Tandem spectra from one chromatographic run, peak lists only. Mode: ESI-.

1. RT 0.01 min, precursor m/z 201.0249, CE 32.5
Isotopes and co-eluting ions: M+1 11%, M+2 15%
59.0123 (1000), 99.9243 (39), 157.0347 (104), 158.8921 (59), 159.0138 (35), 201.0246 (170)

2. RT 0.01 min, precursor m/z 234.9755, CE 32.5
59.0124 (1000), 207.9513 (56)

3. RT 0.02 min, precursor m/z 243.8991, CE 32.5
61.9869 (1000), 143.5036 (31), 169.5965 (32), 197.9066 (268), 243.8997 (103)

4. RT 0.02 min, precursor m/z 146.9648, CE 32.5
61.9869 (1000)

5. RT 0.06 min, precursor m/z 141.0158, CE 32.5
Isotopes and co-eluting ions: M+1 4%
59.0124 (1000)

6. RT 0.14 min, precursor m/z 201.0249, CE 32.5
59.0124 (1000), 157.0347 (68), 158.8923 (43), 201.0249 (135)

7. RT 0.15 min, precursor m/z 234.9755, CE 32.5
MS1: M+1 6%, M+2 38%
59.0124 (1000), 207.9516 (60)

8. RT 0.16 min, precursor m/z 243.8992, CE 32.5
61.9869 (1000), 151.9126 (37), 197.9056 (254), 243.8991 (104)

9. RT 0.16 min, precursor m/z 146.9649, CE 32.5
61.9869 (1000)

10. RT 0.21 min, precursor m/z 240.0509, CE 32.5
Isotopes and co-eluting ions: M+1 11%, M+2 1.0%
110.0233 (1000), 128.0340 (107)

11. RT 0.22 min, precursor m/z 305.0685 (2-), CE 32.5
58.0284 (53), 74.0233 (270), 86.0232 (95), 92.1021 (68), 96.9684 (69), 97.0393 (78), 99.0548 (222), 100.0026 (96), 105.9954 (96), 110.0231 (114), 112.0395 (51), 128.0341 (945), 129.0372 (51), 143.0450 (1000), 146.0446 (110), 153.0663 (89), 160.0069 (169), 165.0665 (53), 169.0616 (55), 175.0172 (87), 179.0453 (277), 184.9846 (54), 197.0565 (65), 210.0880 (268), 225.0509 (126), 253.0463 (123), 254.0782 (265), 272.0882 (343)

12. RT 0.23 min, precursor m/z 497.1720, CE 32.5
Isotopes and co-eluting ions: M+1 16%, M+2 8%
237.0910 (1000), 497.1710 (40)

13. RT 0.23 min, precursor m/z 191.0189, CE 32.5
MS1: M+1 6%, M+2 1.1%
57.0331 (51), 85.0280 (284), 87.0073 (426), 111.0074 (1000), 129.0180 (60), 191.0189 (128)

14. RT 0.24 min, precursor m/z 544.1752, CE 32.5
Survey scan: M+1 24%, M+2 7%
71.0372 (56), 78.9578 (88), 92.0992 (74), 92.9266 (506), 94.9236 (100), 121.1078 (62), 128.0340 (105), 143.0452 (209), 160.0062 (82), 237.0909 (1000), 238.0941 (97), 254.0778 (79), 272.0891 (83), 295.0494 (96), 306.0758 (221)

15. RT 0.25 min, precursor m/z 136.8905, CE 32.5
78.9576 (174), 93.0331 (109), 93.0442 (34), 99.9243 (32), 136.8905 (1000)

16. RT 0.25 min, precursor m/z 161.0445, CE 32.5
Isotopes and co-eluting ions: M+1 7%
57.0331 (916), 59.0124 (383), 71.0124 (260), 73.0280 (73), 78.9575 (99), 85.0280 (290), 89.0230 (30), 92.9266 (32), 95.0124 (74), 99.0437 (1000), 101.0230 (311), 113.0229 (122), 118.9258 (51), 131.0338 (57), 161.0444 (308)

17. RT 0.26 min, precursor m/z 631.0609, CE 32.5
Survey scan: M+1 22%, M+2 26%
92.9266 (669), 94.9236 (653), 96.9202 (64), 116.9712 (101), 160.0469 (46), 210.8395 (64), 237.0910 (1000), 239.0865 (71), 295.0506 (408), 297.0470 (191), 410.4057 (54), 454.3775 (74), 478.4018 (55), 529.5122 (61), 623.3163 (52)

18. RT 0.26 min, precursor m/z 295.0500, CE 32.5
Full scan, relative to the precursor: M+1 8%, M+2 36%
79.9561 (33), 237.0911 (1000), 295.0502 (102)

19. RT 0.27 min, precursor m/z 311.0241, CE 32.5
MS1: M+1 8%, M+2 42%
92.9266 (54), 94.9236 (135), 237.0910 (1000)

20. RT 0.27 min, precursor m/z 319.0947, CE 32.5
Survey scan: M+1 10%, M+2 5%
79.9557 (33), 237.0910 (1000)

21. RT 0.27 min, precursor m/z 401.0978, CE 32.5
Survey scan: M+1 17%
94.9236 (35), 237.0911 (1000), 319.0943 (51)

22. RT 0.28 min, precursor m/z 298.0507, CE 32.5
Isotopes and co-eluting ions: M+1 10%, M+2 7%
74.0233 (75), 116.9710 (169), 117.9746 (64), 118.0499 (84), 133.9794 (46), 238.0941 (1000), 240.0916 (117), 298.0499 (139)

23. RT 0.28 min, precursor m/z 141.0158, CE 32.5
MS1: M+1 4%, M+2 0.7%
59.0123 (1000)

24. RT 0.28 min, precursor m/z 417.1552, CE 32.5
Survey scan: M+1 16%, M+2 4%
89.0229 (61), 92.9266 (33), 94.9235 (72), 171.0268 (55), 237.0911 (1000)

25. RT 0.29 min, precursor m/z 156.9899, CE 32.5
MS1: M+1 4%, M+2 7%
59.0123 (1000), 96.9681 (34)

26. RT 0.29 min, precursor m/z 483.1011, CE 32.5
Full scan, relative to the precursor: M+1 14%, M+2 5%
237.0910 (1000), 319.0939 (88)

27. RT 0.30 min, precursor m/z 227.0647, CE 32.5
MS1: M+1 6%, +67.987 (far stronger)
109.0394 (37), 125.0345 (36), 127.0499 (212), 128.0343 (66), 145.0606 (1000), 145.0970 (194)

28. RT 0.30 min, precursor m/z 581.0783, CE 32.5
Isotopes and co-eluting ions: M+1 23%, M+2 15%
59.0123 (51), 94.9239 (38), 141.0156 (97), 237.0911 (1000), 237.1155 (39), 319.0952 (196)

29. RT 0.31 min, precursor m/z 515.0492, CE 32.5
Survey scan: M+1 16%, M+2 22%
59.0122 (41), 92.1005 (66), 92.9262 (36), 94.9235 (57), 116.9711 (34), 141.0155 (43), 237.0911 (1000), 319.0952 (60)

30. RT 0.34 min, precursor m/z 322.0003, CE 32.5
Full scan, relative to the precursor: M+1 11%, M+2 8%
59.0124 (1000), 60.0157 (249), 89.1039 (95), 141.0158 (434), 142.0191 (368), 161.1414 (105), 237.0901 (170), 240.0908 (197)

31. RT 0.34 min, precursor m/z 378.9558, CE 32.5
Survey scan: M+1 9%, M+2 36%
59.0123 (107), 92.1006 (34), 116.9711 (1000), 141.0161 (114), 237.0916 (55)

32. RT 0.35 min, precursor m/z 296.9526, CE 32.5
59.0123 (160), 78.9575 (50), 92.9265 (97), 116.9711 (1000), 141.0155 (58), 237.0910 (920), 239.0884 (97)

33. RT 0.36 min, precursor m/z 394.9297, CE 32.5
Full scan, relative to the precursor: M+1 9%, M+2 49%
59.0123 (125), 61.9456 (56), 92.1017 (132), 92.9268 (88), 116.9712 (1000), 141.0155 (122), 237.0912 (94), 326.1229 (68)

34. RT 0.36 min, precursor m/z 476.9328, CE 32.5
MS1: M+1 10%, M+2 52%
59.0122 (123), 67.0351 (54), 71.0793 (59), 84.9111 (61), 92.1007 (135), 100.0215 (59), 116.9711 (1000), 141.0155 (131), 147.1367 (67), 237.0912 (293), 253.0322 (66), 403.9538 (74), 439.4158 (71), 439.4745 (74)

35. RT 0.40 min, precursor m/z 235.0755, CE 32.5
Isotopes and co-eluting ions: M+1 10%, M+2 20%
59.0123 (1000), 79.9559 (105), 92.1027 (32), 92.9264 (198), 94.9235 (80), 128.0737 (31), 131.9710 (35), 148.9383 (39), 190.0409 (283), 205.0649 (200), 207.9518 (40), 235.0755 (601)

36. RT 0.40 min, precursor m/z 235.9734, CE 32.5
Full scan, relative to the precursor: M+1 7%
59.0124 (1000), 154.0113 (59), 191.0439 (36), 191.9829 (67), 208.9492 (45)

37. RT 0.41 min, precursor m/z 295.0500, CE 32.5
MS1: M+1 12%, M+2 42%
237.0911 (1000), 295.0504 (77)

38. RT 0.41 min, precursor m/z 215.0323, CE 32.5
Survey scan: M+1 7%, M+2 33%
59.0123 (272), 78.9574 (144), 89.0231 (144), 92.9263 (217), 115.9091 (118), 116.9271 (239), 116.9711 (1000)

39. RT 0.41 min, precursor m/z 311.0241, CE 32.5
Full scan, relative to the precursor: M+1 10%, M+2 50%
79.9562 (46), 94.9236 (84), 113.9147 (42), 147.1607 (42), 237.0909 (1000), 238.0362 (43)

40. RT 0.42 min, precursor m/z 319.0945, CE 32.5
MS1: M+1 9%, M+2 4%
237.0911 (1000)

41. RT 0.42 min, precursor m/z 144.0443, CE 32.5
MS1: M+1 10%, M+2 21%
50.0523 (6), 59.0123 (7), 61.9869 (87), 92.1008 (6), 116.0490 (8), 144.0443 (1000)

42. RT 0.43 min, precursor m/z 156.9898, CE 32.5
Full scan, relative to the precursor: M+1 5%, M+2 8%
59.0123 (1000)

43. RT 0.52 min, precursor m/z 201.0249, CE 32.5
59.0123 (1000), 78.9575 (40), 157.0347 (78), 158.8921 (51), 201.0248 (160)

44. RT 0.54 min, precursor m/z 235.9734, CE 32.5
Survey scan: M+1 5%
59.0123 (1000), 191.9830 (63), 208.9498 (54)

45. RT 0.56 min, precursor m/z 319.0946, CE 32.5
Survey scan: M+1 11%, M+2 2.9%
92.1017 (39), 180.1504 (36), 237.0910 (1000), 277.2611 (32)

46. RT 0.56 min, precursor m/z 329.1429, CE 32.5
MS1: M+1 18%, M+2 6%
78.9090 (69), 79.9559 (289), 81.0223 (85), 96.9190 (79), 215.9758 (80), 283.0251 (128), 309.7272 (84), 329.1425 (1000)

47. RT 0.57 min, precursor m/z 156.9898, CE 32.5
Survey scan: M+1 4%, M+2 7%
59.0124 (1000)

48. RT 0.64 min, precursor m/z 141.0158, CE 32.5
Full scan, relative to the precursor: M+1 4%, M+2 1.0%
59.0123 (1000)

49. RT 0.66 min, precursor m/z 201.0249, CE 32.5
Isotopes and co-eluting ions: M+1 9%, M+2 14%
59.0124 (1000), 157.0345 (73), 158.8923 (48), 201.0249 (155)

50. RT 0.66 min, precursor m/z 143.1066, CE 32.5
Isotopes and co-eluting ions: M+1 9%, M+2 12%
57.9920 (9), 59.0124 (64), 61.0166 (41), 71.0124 (11), 71.0487 (13), 75.9748 (8), 81.0659 (8), 85.0029 (188), 89.9554 (7), 97.0643 (9), 99.0802 (21), 115.9194 (32), 125.0598 (20), 138.9667 (9), 143.1065 (1000)

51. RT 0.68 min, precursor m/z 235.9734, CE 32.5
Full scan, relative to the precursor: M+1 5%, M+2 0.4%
59.0124 (1000), 191.9832 (65), 208.9493 (33)

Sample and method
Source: Homo sapiens
MS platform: Thermo Q Exactive Orbitrap
Sample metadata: method: lipidomics, negative mode; material: cultured CD34+-derived reticulocytes; extract: MeOH:MeCN:H2O (5:3:2)
Title: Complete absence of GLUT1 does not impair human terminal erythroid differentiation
